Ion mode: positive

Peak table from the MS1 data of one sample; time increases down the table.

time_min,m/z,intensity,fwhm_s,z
18.65,140.952,9.1e0,5,-
18.65,139.023,7.1e0,3,-
18.67,112.955,1.4e1,7,-
18.68,142.963,3.1e1,4,-
18.69,128.956,4.5e1,11,-
18.69,100.932,2.7e1,17,-
18.69,182.969,2.1e1,5,-
18.69,155.000,1.8e1,5,-
18.69,236.948,1.0e1,4,-
18.70,453.792,1.1e1,5,-
18.71,512.831,8.1e0,4,-
18.71,246.866,3.2e1,5,-
18.71,263.865,2.5e1,18,-
18.72,258.892,3.4e1,5,-
18.72,142.966,2.8e1,4,-
18.73,258.884,2.8e1,13,-
18.73,453.784,1.4e1,5,-
18.75,139.025,9.1e0,4,-
18.75,140.958,8.1e0,2,-
18.75,147.950,6.1e0,4,-
18.76,145.936,4.7e1,3,-
18.76,149.951,7.1e0,2,-
18.76,115.966,1.3e1,6,-
18.76,363.789,1.0e1,6,-
18.77,135.946,4.5e1,19,-
18.77,144.959,1.0e1,4,-
18.78,102.094,1.4e1,3,-
18.79,408.799,1.9e1,4,-
18.80,143.960,3.3e1,4,-
18.81,182.960,1.1e1,6,-
18.81,303.884,8.1e0,4,-
18.82,117.938,5.0e1,33,-
18.82,146.941,2.6e1,16,-
18.84,139.964,2.4e1,9,-
18.85,114.971,1.7e1,7,-
18.85,102.088,1.4e1,12,-
18.87,137.966,9.1e0,4,-
18.87,116.953,9.1e0,5,-
18.87,163.945,1.6e1,6,-
18.88,115.969,8.8e0,5,-
18.89,140.957,7.1e0,2,-
18.90,143.961,3.3e1,9,-
18.90,128.958,3.0e1,4,-
18.91,135.946,3.8e1,5,-
18.93,130.967,3.4e1,10,-
18.93,186.959,2.4e1,5,-
18.93,112.955,7.1e0,5,-
18.94,159.970,1.9e1,13,-
18.94,137.966,8.1e0,3,-
18.95,102.089,1.2e1,3,-
18.96,117.935,5.0e1,4,-
18.96,107.953,2.4e1,11,-
18.98,112.961,6.7e0,3,-
18.98,142.958,1.9e1,3,-
18.98,102.093,1.5e1,17,-
19.02,117.938,4.8e1,11,-
19.03,258.886,1.9e1,3,-
19.03,163.943,1.3e1,3,-
19.05,276.898,6.1e0,5,-
19.07,158.962,5.1e1,8,-
19.08,139.966,2.5e1,4,-
19.09,114.968,1.5e1,4,-
19.09,128.955,3.2e1,15,-
19.09,131.978,8.4e0,4,-
19.10,145.932,4.8e1,15,-
19.10,107.953,1.7e1,4,-
19.13,135.947,5.1e1,28,-
19.13,143.960,3.5e1,11,-
19.15,155.011,1.6e1,4,-
19.15,163.940,2.0e1,10,-
19.16,146.941,2.3e1,18,-
19.16,246.876,1.2e1,5,-
19.17,186.957,2.3e1,9,-
19.17,241.887,1.0e1,6,-
19.18,193.918,6.1e0,5,-
19.20,142.962,1.5e1,4,-
19.20,114.973,1.2e1,4,-
19.20,160.984,8.1e0,4,-
19.21,258.886,1.4e1,5,-
19.22,139.966,1.6e1,5,-
19.23,117.938,5.5e1,8,-
19.24,107.951,2.0e1,4,-
19.25,453.774,9.8e0,6,-
19.27,143.964,3.0e1,14,-
19.27,185.990,1.0e1,6,-
19.28,100.936,1.7e1,16,-
19.30,151.950,8.1e0,3,-
19.31,128.952,3.0e1,11,-
19.31,142.965,2.2e1,14,-
19.32,241.885,1.0e1,5,-
19.34,111.970,9.1e0,4,-
19.34,105.942,6.1e0,3,-
19.35,195.918,1.0e1,4,-
19.36,143.958,3.0e1,3,-
19.36,101.043,7.1e0,6,-
19.37,186.961,2.0e1,3,-
19.42,163.941,1.6e1,3,-
19.43,139.967,1.6e1,5,-
19.45,146.939,2.2e1,5,-
